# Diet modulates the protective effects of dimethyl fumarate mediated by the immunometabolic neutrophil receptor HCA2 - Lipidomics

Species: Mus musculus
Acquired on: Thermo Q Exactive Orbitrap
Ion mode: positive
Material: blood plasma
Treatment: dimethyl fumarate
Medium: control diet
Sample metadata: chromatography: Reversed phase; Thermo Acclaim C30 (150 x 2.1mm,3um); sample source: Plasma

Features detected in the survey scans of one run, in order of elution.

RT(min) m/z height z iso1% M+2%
7.95 1586.108 3.6e7 1 96 83
7.95 1538.111 1.6e7 1 98 52
7.99 804.549 1.1e8 1 51 -
7.99 768.553 3.3e7 1 48 -
7.99 625.517 2.4e7 1 47 10
8.06 575.502 3.0e7 1 41 9
8.21 794.567 2.6e7 1 49 14
8.21 623.503 2.2e7 1 44 -
8.26 744.553 1.2e8 1 46 12
8.26 778.535 4.0e7 1 47 -
8.26 766.535 1.8e7 1 46 -
8.32 1194.816 5.2e7 1 84 36
8.36 828.548 1.0e8 1 49 20
8.36 770.568 4.8e7 1 45 12
8.36 1562.112 2.0e7 1 87 50
8.43 806.568 4.9e9 1 51 15
8.43 1612.128 4.6e8 1 104 58
8.43 1634.109 4.3e7 1 110 59
8.43 2441.675 2.4e7 1 37 -
8.46 703.573 7.4e8 1 45 11
8.46 1509.133 9.4e7 1 90 47
8.46 806.507 1.7e7 1 65 21
8.51 1638.142 9.5e7 1 104 54
8.51 725.555 1.6e7 1 44 13
8.58 832.582 8.3e8 1 55 16
8.58 706.537 3.1e7 1 44 10
8.58 1660.124 1.7e7 1 122 67
8.58 1664.159 1.4e7 1 113 60
8.63 738.646 3.6e8 1 47 11
8.63 854.565 4.0e7 1 51 15
8.63 737.640 1.7e7 - - -
8.63 1544.206 1.4e7 1 100 -
8.63 599.502 1.2e7 1 44 -
8.68 792.588 2.6e7 1 53 -
8.68 754.535 2.2e7 - - -
8.73 732.553 4.6e8 1 45 12
8.73 729.589 2.3e7 1 40 -
8.73 1538.110 1.2e7 1 71 -
8.79 804.548 8.3e7 1 52 -
8.79 1514.112 4.9e7 1 89 -
8.79 764.522 4.0e7 1 47 13
8.79 1546.082 3.5e7 1 100 42
8.79 1586.109 2.7e7 1 111 -
8.79 858.598 2.1e7 1 49 18
8.79 1955.913 1.5e7 - - -
8.79 623.503 1.4e7 1 44 -
8.84 782.568 6.1e9 1 49 13
8.84 1564.129 7.9e8 1 97 50
8.84 786.578 2.4e7 1 11 -
8.84 2347.694 1.8e7 - - -
8.84 1956.414 1.4e7 - - -
8.84 1977.892 1.2e7 1 58 55
8.84 2368.174 1.2e7 2 207 -
8.90 1590.142 2.4e8 1 97 51
8.90 570.546 4.8e7 1 33 -
8.90 1525.124 2.3e7 1 46 14
8.96 808.582 2.0e9 1 51 14
8.96 1616.158 6.4e7 1 95 57
8.96 820.581 3.3e7 1 52 -
8.96 830.564 3.0e7 1 48 -
9.02 1540.127 1.6e8 1 88 -
9.07 758.569 8.7e9 1 46 12
9.07 2274.691 7.1e7 1 69 26
9.07 2273.687 3.1e7 - - -
9.07 1895.413 3.0e7 2 120 -
9.07 1907.402 1.7e7 1 84 -
9.07 2285.680 1.3e7 - - -
9.12 1516.130 2.3e9 1 92 45
9.12 758.626 3.8e7 - - -
9.12 758.661 2.0e7 1 43 -
9.12 1516.930 1.4e7 - - -
9.12 1516.334 1.2e7 1 107 -
9.18 1543.590 2.2e7 1 63 -
9.18 1538.611 1.4e7 2 253 -
9.20 1542.144 6.4e8 1 93 46
9.20 780.550 9.1e7 1 50 -
9.20 1538.109 3.4e7 1 103 -
9.20 1498.082 2.3e7 1 85 44
9.20 790.571 2.1e7 1 54 -
9.20 1556.094 1.3e7 1 142 83
9.20 1569.608 1.2e7 1 51 -
9.26 784.583 2.7e9 1 49 13
9.26 1568.158 1.4e8 1 91 45
9.26 1564.126 3.8e7 1 103 -
9.26 740.522 3.6e7 1 43 14
9.26 1524.098 1.6e7 1 101 46
9.26 1564.627 1.4e7 2 274 -
9.26 599.502 1.4e7 1 56 -
9.26 1551.117 1.2e7 2 133 -
9.33 806.566 8.4e7 1 46 -
9.33 1590.141 1.6e7 1 89 -
9.38 820.583 7.4e7 1 56 15
9.38 766.537 2.6e7 1 48 11
9.43 720.554 1.7e7 1 45 -
9.48 775.594 6.6e7 1 43 12
9.48 797.586 4.1e7 1 28 -
9.48 1559.173 1.3e7 1 98 -
9.55 753.613 2.1e9 1 45 11
9.55 1506.218 1.6e8 1 87 40
9.55 752.608 1.3e8 - - -
9.55 1511.173 5.0e7 1 90 44
9.55 716.522 2.2e7 1 45 12
9.55 1505.212 1.9e7 - - -
9.55 575.502 1.4e7 1 40 -
9.59 808.583 5.4e8 1 52 -
9.59 627.534 3.2e8 1 46 11
9.59 1537.189 1.8e8 1 92 45
9.59 904.590 1.4e8 1 52 16
9.59 792.588 8.5e7 1 48 16
9.59 1561.188 5.8e7 1 97 82
9.59 887.563 5.0e7 1 50 14
9.59 1592.160 4.7e7 1 99 93
9.59 1640.167 3.4e7 1 109 59
9.59 1671.140 3.0e7 1 109 59
9.59 1791.145 2.0e7 1 104 51
9.59 1774.118 2.0e7 1 105 65
9.59 1536.181 1.6e7 - - -
9.65 1568.160 9.3e7 1 97 48
9.65 746.570 7.3e7 1 47 12
9.65 818.603 5.1e7 1 56 15
9.65 909.545 1.4e7 1 55 19
9.65 1618.174 1.3e7 1 88 76
9.71 810.598 4.0e8 1 46 13
9.71 766.574 9.7e7 1 48 -
9.71 748.528 2.0e7 1 50 -
9.71 742.538 1.4e7 1 46 12
9.81 832.582 2.9e7 1 47 -
9.86 796.584 2.2e8 1 50 -
9.86 603.535 7.4e7 1 43 10
9.86 880.591 2.9e7 1 51 17
9.86 818.566 2.4e7 1 48 -
9.86 822.599 2.4e7 1 53 16
9.86 807.635 1.8e7 1 47 13
9.86 780.552 1.2e7 1 44 -
9.98 663.454 6.2e8 1 46 11
9.98 1342.928 2.6e8 1 95 45
9.98 607.391 1.0e8 1 43 10
9.98 680.480 9.1e7 1 47 12
9.98 1347.881 7.6e7 - - -
9.98 685.435 7.5e7 1 45 11
9.98 551.328 3.5e7 1 35 -
9.98 495.266 1.9e7 1 31 -
9.98 711.566 1.2e7 1 44 -
10.08 742.575 4.2e7 1 47 -
10.14 772.586 4.9e8 1 47 13
10.14 768.591 2.4e8 1 50 -
10.14 794.568 5.9e7 1 48 -
10.14 790.572 3.1e7 1 47 -
10.19 794.606 2.0e8 1 51 13
10.19 798.600 5.4e7 1 47 14
10.19 816.587 3.1e7 1 49 -
10.19 724.528 1.8e7 1 44 -
10.32 856.581 1.2e8 1 53 15
10.32 860.615 3.9e7 1 54 23
10.32 1606.182 1.3e7 1 101 62
10.36 834.601 2.3e9 1 53 16
10.36 1668.193 1.2e8 1 112 63
10.36 731.606 6.8e7 1 44 11
10.36 1690.175 3.3e7 1 126 -
10.36 629.550 1.3e7 1 49 -
10.36 1590.142 1.3e7 1 98 85
10.43 734.569 7.5e8 1 46 11
10.43 744.590 1.1e8 1 48 11
10.43 1568.161 5.1e7 1 99 -
10.43 770.603 3.8e7 1 49 -
10.43 756.551 2.8e7 1 44 -
10.43 820.621 1.4e7 1 55 11
10.50 1594.176 7.4e7 1 98 -
10.50 1494.146 5.4e7 1 91 41
10.50 627.534 2.0e7 1 48 -
10.50 1616.158 1.5e7 1 104 64
10.61 760.585 4.4e9 1 47 12
10.61 1520.163 4.7e8 1 96 48
10.61 782.565 1.1e8 1 49 -
10.61 1542.143 6.6e7 1 106 54
10.61 2302.723 3.7e7 1 69 29
10.61 1922.433 1.8e7 2 140 -
10.61 1542.646 1.7e7 1 70 -
10.61 2301.722 1.4e7 - - -
10.61 1923.937 1.3e7 1 37 -
10.61 2280.741 1.2e7 - - -
10.61 1531.653 1.2e7 2 100 -
10.61 1162.356 1.2e7 2 133 -
10.67 1546.176 5.8e7 1 93 45
10.73 684.203 2.6e7 1 60 55
10.73 1592.159 2.3e7 1 97 -
10.73 783.638 1.3e7 1 49 -
10.79 1570.177 1.4e8 1 93 -
10.79 792.555 1.3e7 1 46 -
10.79 603.535 1.2e7 - - -
10.85 810.601 4.9e9 1 51 15
10.85 1620.194 4.7e8 1 104 55
10.85 2453.772 2.0e7 - - -
10.85 2430.790 1.4e7 1 78 53
10.85 2036.480 1.3e7 1 88 46
10.85 2452.267 1.2e7 2 206 -
10.91 832.581 1.1e8 1 52 -
10.91 1642.174 4.7e7 1 115 67
10.91 1646.207 2.6e7 1 93 43
10.91 1645.187 1.5e7 - - -
10.91 1237.880 1.5e7 - - -
10.91 2036.982 1.4e7 1 64 -
10.97 836.615 2.1e8 1 54 15
11.03 1596.191 1.6e8 1 91 60
11.03 809.652 2.4e7 - - -
11.03 1618.174 2.0e7 1 125 -
11.08 814.616 3.1e7 - - -
11.08 1546.178 1.5e7 1 97 48
11.14 786.601 7.4e9 1 48 13
11.14 1572.194 1.1e9 1 97 49
11.14 2357.786 2.2e7 1 209 -
11.14 2358.287 2.0e7 2 231 -
11.18 786.678 4.3e7 1 51 13
11.18 786.699 1.7e7 1 45 -
11.23 2379.770 1.8e7 2 149 -
11.28 818.603 2.0e7 1 59 -
11.28 1594.675 1.8e7 1 71 -
11.33 1594.175 5.9e7 1 113 -
11.33 768.555 5.7e7 1 47 12
11.33 1554.147 3.5e7 1 98 51
11.33 627.534 2.0e7 1 48 -
11.33 1201.381 1.3e7 2 127 -
11.39 808.582 1.4e8 1 50 -
11.49 848.616 3.6e7 1 56 17
11.49 876.570 1.9e7 1 53 15
11.59 796.621 3.4e7 1 52 14
11.59 718.575 1.3e7 1 43 -
11.64 744.555 4.9e7 1 45 11
11.64 603.535 2.4e7 1 41 9
11.64 824.614 1.8e7 1 53 14
11.64 862.631 1.6e7 1 57 -
11.69 836.615 1.7e8 1 51 20
11.69 822.635 1.9e7 1 49 -
11.69 858.598 1.8e7 1 57 21
11.69 744.590 1.3e7 1 42 -
11.76 812.617 1.1e9 1 51 15
11.76 834.598 1.1e8 1 52 -
11.76 774.602 8.0e7 1 47 13
11.76 820.621 3.6e7 1 53 -
11.76 1624.226 2.8e7 1 102 51
11.76 1646.207 2.1e7 1 103 78
11.82 776.560 3.0e7 1 46 15
11.82 902.586 1.5e7 1 54 17
11.88 790.612 1.5e7 1 50 14
11.93 720.591 6.3e7 1 42 10
11.93 794.607 2.0e7 1 51 -
12.02 746.607 1.0e8 1 46 12
12.02 768.589 1.7e7 1 45 -
12.08 824.617 9.1e7 1 53 15
12.08 846.599 1.6e7 1 53 -
12.24 778.576 2.1e7 1 51 13
12.27 665.512 2.7e7 1 47 12
12.37 796.622 6.6e7 1 50 14
12.37 822.598 6.4e7 1 50 -
12.37 818.603 1.4e7 1 46 -
12.44 800.617 3.3e8 1 49 14
12.44 838.631 6.9e7 1 52 17
12.44 1482.905 3.8e7 1 83 38
12.44 752.560 2.4e7 1 49 13
12.44 1499.932 1.9e7 1 81 40
12.44 1504.886 1.8e7 1 82 39
12.44 860.614 1.3e7 1 51 -
12.53 758.223 8.4e7 1 75 59
12.63 785.654 2.8e7 1 51 13
12.67 1456.890 2.7e7 1 79 36
12.67 862.632 1.3e7 1 53 -
12.67 1478.871 1.3e7 1 84 40
12.67 1473.916 1.2e7 1 80 40
12.72 615.496 5.6e7 1 40 9
12.72 784.583 4.1e7 1 47 -
12.72 575.503 1.3e7 1 39 -
12.79 762.602 2.1e8 1 47 12
12.79 772.622 5.7e7 1 49 13
12.79 759.638 2.5e7 1 48 13
12.79 1403.105 1.2e7 1 89 45
12.84 641.511 3.0e7 1 42 9
12.84 1429.120 2.2e7 1 92 45
12.84 636.556 2.2e7 1 42 10
12.84 601.519 2.0e7 1 45 10
12.84 754.575 1.7e7 1 43 12
12.88 788.617 1.2e9 1 48 14
12.88 810.597 1.6e8 1 50 -
12.94 811.667 2.7e8 1 53 15
12.94 1576.225 3.8e7 1 99 56
12.94 1598.207 2.9e7 1 82 -
12.94 826.631 1.5e7 1 56 14
12.99 833.650 5.5e7 1 53 15
12.99 1621.260 1.8e7 1 95 49
12.99 878.585 1.8e7 1 49 16
13.26 814.632 1.1e8 1 52 14
13.26 838.631 4.3e7 1 51 19
13.26 836.614 2.5e7 1 51 -
13.30 610.540 6.9e7 1 39 8
13.30 785.655 5.4e7 1 49 13
13.30 1198.092 1.9e7 1 78 32
13.30 570.548 1.6e7 1 38 10
13.30 807.636 1.6e7 1 49 13
13.82 799.671 4.1e7 1 51 14
13.82 821.651 1.2e7 1 51 13
13.82 846.638 1.2e7 1 53 -
13.87 1470.908 1.6e7 1 82 38
14.21 802.633 1.8e7 1 49 13
14.29 832.241 2.9e7 1 81 70
14.29 848.652 1.3e7 1 55 -
14.44 548.504 3.4e8 1 39 8
14.44 475.414 7.3e7 1 33 6
14.44 553.458 5.8e7 1 38 8
14.44 419.351 3.3e7 1 31 5
14.55 617.511 5.5e7 1 41 9
14.55 799.668 3.9e7 1 50 13
14.55 577.518 1.6e7 1 40 9
14.60 806.605 1.5e7 1 54 14
14.65 643.527 6.9e7 1 44 10
14.65 603.534 1.8e7 1 44 10
14.65 638.572 1.5e7 1 44 10
14.75 780.589 1.6e7 1 45 -
14.78 835.663 2.1e8 1 54 15
14.78 824.650 3.6e7 1 54 24
14.78 903.652 1.5e7 1 52 16
14.82 813.683 1.2e9 1 52 15
14.82 1648.339 6.5e7 1 109 60
14.82 1626.358 3.7e7 1 105 54
14.82 1242.002 1.2e7 2 165 -
14.86 1484.917 2.9e7 1 81 44
14.86 1501.943 1.4e7 1 87 38
14.98 772.273 1.5e7 1 76 59
15.02 790.631 3.9e7 1 51 13
15.02 816.646 2.5e7 1 51 16
15.07 787.669 2.2e8 1 50 14
15.07 809.650 7.0e7 1 51 13
15.12 800.652 2.1e7 1 52 13
15.12 782.606 1.4e7 1 53 13
15.23 832.663 2.5e7 1 54 15
15.42 806.649 1.9e7 1 51 14
15.52 813.686 5.7e7 1 53 27
15.52 835.667 1.7e7 1 52 24
15.62 647.460 2.9e7 1 47 11
15.98 801.685 1.6e8 1 51 14
15.98 823.666 4.9e7 1 52 14
16.51 670.611 3.1e7 1 48 11
16.51 630.618 1.7e7 1 47 11
16.75 815.700 2.7e8 1 52 15
16.75 837.680 8.4e7 1 53 15
16.75 905.668 1.3e7 1 50 16
16.93 834.679 1.7e7 1 50 15
17.38 658.611 1.6e7 1 46 11
17.96 672.626 4.0e7 1 47 12
17.96 632.633 2.4e7 1 47 11
18.24 940.739 1.3e7 1 64 22
18.39 817.610 4.4e7 1 59 17
18.39 812.655 2.8e7 1 62 17
18.39 795.628 2.3e7 1 59 19
18.56 966.754 4.2e7 1 67 25
18.56 971.709 2.8e7 1 69 25
18.70 916.739 2.0e7 1 65 -
18.70 921.694 1.5e7 1 65 20
18.86 942.753 1.4e8 1 67 24
18.86 947.708 6.7e7 1 69 23
18.86 992.768 6.3e7 1 72 26
18.86 997.723 2.9e7 1 70 26
19.00 892.738 4.9e7 1 62 -
19.00 897.693 2.6e7 1 64 -
19.12 968.769 2.7e8 1 68 24
19.12 973.723 8.7e7 1 72 25
19.21 842.722 3.0e7 1 62 -
19.21 847.677 1.2e7 1 54 -
19.25 918.753 2.0e8 1 68 -
19.25 923.708 7.3e7 1 63 21
19.25 873.693 3.5e7 1 62 -
19.35 597.486 1.6e7 1 45 -
19.35 1776.424 1.2e7 1 124 -
19.39 894.753 4.6e8 1 63 -
19.39 899.708 1.1e8 1 61 -
19.39 1020.799 1.8e7 1 75 32
19.39 1826.441 1.4e7 1 118 82
19.43 944.769 5.7e8 1 68 24
19.43 949.723 1.3e8 1 67 24
19.48 999.739 2.1e7 1 72 -
19.53 868.738 1.3e8 1 61 -
19.53 994.784 9.6e7 1 71 -
19.62 792.706 1.8e7 1 56 15
19.62 856.738 1.5e7 1 55 -
19.67 818.722 9.7e7 1 58 17
19.67 925.723 9.6e7 1 64 -
19.67 823.677 2.5e7 1 55 19
19.67 932.768 1.6e7 1 60 -
19.72 844.738 2.8e8 1 57 19
19.72 849.693 5.7e7 1 59 19
19.72 547.471 1.5e7 1 42 -
19.76 970.784 4.3e8 1 71 -
19.76 975.739 5.7e7 1 67 25
19.76 573.487 4.3e7 1 38 -
19.81 875.709 1.0e8 1 63 -
19.85 1728.425 1.4e7 1 108 -
19.90 896.769 1.7e9 1 63 -
19.90 901.723 1.9e8 1 59 -
19.90 599.502 1.2e8 1 44 -
19.90 879.743 3.8e7 1 60 20
19.90 1780.455 3.5e7 1 111 65
19.90 1775.500 2.4e7 1 110 -
